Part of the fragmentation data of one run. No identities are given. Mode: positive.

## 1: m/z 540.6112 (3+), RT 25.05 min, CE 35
Top (> 50 %) at m/z 522.403	523.186.
High (20–50 %) at m/z 338.130	508.062	556.848	637.513.
Mid (5–20 %) at m/z 242.964	309.297	310.134	364.275	390.445	393.146	440.430	459.237	482.289	490.127	503.986	651.535.

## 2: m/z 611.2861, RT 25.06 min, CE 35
Top (> 50 %) at m/z 398.279	449.239.
High (20–50 %) at m/z 397.241	399.261	448.274	450.182	578.248.
Mid (5–20 %) at m/z 195.069	196.113	236.188	365.224	366.192	368.186	369.248	436.249	437.167	579.294.
Low (≤ 5 %) at m/z 593.253.

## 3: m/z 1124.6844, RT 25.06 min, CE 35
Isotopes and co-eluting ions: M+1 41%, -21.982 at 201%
Top (> 50 %) at m/z 1065.645	1066.621.
High (20–50 %) at m/z 1106.642.
Mid (5–20 %) at m/z 995.589	1105.712.
Low (≤ 5 %) at m/z 863.543	994.560	1037.565	1038.623	1095.736	1096.698.

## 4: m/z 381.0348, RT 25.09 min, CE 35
Top (> 50 %) at m/z 312.951.
High (20–50 %) at m/z 311.914.

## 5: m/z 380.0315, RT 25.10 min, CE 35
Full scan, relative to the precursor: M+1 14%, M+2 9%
Top (> 50 %) at m/z 311.897.

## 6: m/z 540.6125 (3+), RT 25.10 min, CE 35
Top (> 50 %) at m/z 260.334	440.224	459.872	754.026.
High (20–50 %) at m/z 360.968	362.409	372.071	399.320	438.183	445.947	472.292	480.853	491.842	667.311.
Mid (5–20 %) at m/z 212.755	408.372	449.461	522.328.

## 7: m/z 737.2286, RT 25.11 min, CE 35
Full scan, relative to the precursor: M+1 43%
Top (> 50 %) at m/z 369.054.
Mid (5–20 %) at m/z 207.118	351.062.

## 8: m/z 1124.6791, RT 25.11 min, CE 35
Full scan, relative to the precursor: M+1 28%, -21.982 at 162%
Top (> 50 %) at m/z 1065.634	1066.611.
High (20–50 %) at m/z 1106.663.
Mid (5–20 %) at m/z 994.628	995.634	1105.721.
Low (≤ 5 %) at m/z 1037.687	1038.597	1095.695	1096.647.

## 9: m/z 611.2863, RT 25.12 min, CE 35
Top (> 50 %) at m/z 397.223	398.220	449.240.
High (20–50 %) at m/z 399.298	448.261	450.311	578.213.
Mid (5–20 %) at m/z 195.053	196.102	236.231	365.239	366.169	368.158	369.188	436.321	437.213	438.362	579.291.

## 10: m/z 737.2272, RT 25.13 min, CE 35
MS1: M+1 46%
Top (> 50 %) at m/z 369.044.
Mid (5–20 %) at m/z 207.170	351.067.

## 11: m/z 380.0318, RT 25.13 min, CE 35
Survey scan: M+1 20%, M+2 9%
Top (> 50 %) at m/z 311.925.

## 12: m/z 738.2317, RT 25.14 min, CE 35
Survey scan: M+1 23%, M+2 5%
Top (> 50 %) at m/z 369.046	370.149.
Mid (5–20 %) at m/z 207.145	208.175	351.028.
Low (≤ 5 %) at m/z 352.100	557.139	683.250	693.357	702.239.

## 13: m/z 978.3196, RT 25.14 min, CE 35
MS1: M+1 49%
Top (> 50 %) at m/z 369.024	431.025	454.109	576.630	668.088	671.403	716.473	798.483	814.964	816.516	831.546	899.873	913.173	959.316	960.155.
High (20–50 %) at m/z 760.188	950.637	960.875.

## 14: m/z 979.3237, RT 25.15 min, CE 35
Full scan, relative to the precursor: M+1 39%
Top (> 50 %) at m/z 361.264	376.131	558.329	798.369	803.379	816.349	817.311	862.759	962.528.
High (20–50 %) at m/z 532.233	619.212	679.579	698.337	712.424	737.187	741.586	781.451	960.572.

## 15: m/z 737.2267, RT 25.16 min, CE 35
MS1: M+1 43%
Top (> 50 %) at m/z 369.079.
Mid (5–20 %) at m/z 207.159	351.102.
Low (≤ 5 %) at m/z 291.112.

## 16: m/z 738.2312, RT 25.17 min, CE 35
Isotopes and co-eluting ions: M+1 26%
Top (> 50 %) at m/z 369.105	370.200.
Mid (5–20 %) at m/z 207.224	208.096	350.937	351.979.
Low (≤ 5 %) at m/z 277.898	576.207	603.381	702.318	720.433	723.899.

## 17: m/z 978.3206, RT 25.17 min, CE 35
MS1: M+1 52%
Top (> 50 %) at m/z 317.933	756.180	815.561	947.722	951.479	959.358.
High (20–50 %) at m/z 308.994	351.159	367.939	454.288	607.660	652.458	687.092	699.087	736.857	816.261	865.658	942.609.

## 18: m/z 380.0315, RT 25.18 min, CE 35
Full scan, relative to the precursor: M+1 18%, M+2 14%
Top (> 50 %) at m/z 311.929.

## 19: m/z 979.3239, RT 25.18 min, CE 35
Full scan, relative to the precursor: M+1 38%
Top (> 50 %) at m/z 567.377	647.314	654.321	817.340	951.860	960.714.
High (20–50 %) at m/z 604.534	635.496	676.358	688.539	761.356	807.393	816.189	875.330	942.611	961.497.
Mid (5–20 %) at m/z 620.633	943.379.

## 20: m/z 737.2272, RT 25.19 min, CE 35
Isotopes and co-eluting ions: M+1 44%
Top (> 50 %) at m/z 369.085.
Mid (5–20 %) at m/z 207.225	351.123.

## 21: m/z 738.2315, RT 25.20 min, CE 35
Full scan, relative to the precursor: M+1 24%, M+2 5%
Top (> 50 %) at m/z 369.102	370.081.
Mid (5–20 %) at m/z 207.202	208.216	351.128	352.180.
Low (≤ 5 %) at m/z 394.016	513.283	558.213	575.986	692.380.

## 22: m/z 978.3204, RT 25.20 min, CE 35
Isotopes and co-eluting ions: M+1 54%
Top (> 50 %) at m/z 736.990	960.234.
High (20–50 %) at m/z 415.056	474.183	581.297	784.346	797.403	798.272	805.522	814.822	959.474.
Mid (5–20 %) at m/z 410.681	635.283	816.356	829.419	897.359	924.463	942.251.

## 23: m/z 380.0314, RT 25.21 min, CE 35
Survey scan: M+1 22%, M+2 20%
Top (> 50 %) at m/z 311.937.

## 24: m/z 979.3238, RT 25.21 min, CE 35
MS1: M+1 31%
Top (> 50 %) at m/z 620.898	686.325	745.183	815.591	817.244	951.553	961.482.
High (20–50 %) at m/z 369.068	597.458	640.380	681.009	702.536	799.134	816.576	831.462	929.412	945.978	947.127.

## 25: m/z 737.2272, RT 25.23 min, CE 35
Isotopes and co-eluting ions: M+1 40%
Top (> 50 %) at m/z 369.016.
Mid (5–20 %) at m/z 207.157	351.041.

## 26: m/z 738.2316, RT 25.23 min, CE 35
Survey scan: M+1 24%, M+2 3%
Top (> 50 %) at m/z 369.068	370.128.
Mid (5–20 %) at m/z 207.137	208.217	351.104	352.131.
Low (≤ 5 %) at m/z 292.110	448.207	564.897.

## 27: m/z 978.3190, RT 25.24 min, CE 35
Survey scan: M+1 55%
Top (> 50 %) at m/z 737.115	815.105.
High (20–50 %) at m/z 368.918	474.417	617.935	621.650	648.725	711.238	785.058	797.432	862.109	912.989	933.733.
Mid (5–20 %) at m/z 556.081	653.545	685.493	816.450	895.439.

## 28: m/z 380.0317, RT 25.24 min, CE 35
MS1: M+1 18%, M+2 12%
Top (> 50 %) at m/z 311.929.

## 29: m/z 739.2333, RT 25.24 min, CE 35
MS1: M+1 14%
Top (> 50 %) at m/z 369.006	370.955.
High (20–50 %) at m/z 370.022.
Mid (5–20 %) at m/z 207.067	208.114	209.039	351.101	353.317	689.365.
Low (≤ 5 %) at m/z 352.195	504.725	531.543	533.391	538.094	558.767	585.250	671.540	703.257.

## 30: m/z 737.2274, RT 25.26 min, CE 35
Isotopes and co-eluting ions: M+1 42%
Top (> 50 %) at m/z 369.107.
Mid (5–20 %) at m/z 207.198	351.074.

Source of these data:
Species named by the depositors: Brassica oleracea var. capitata
Mass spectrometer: LTQ-FT (Thermo Fisher Scientific)
Sample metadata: tissue: leaf; organism: Brassica oleracea var. capitata; cultivar: Kanroku
Project: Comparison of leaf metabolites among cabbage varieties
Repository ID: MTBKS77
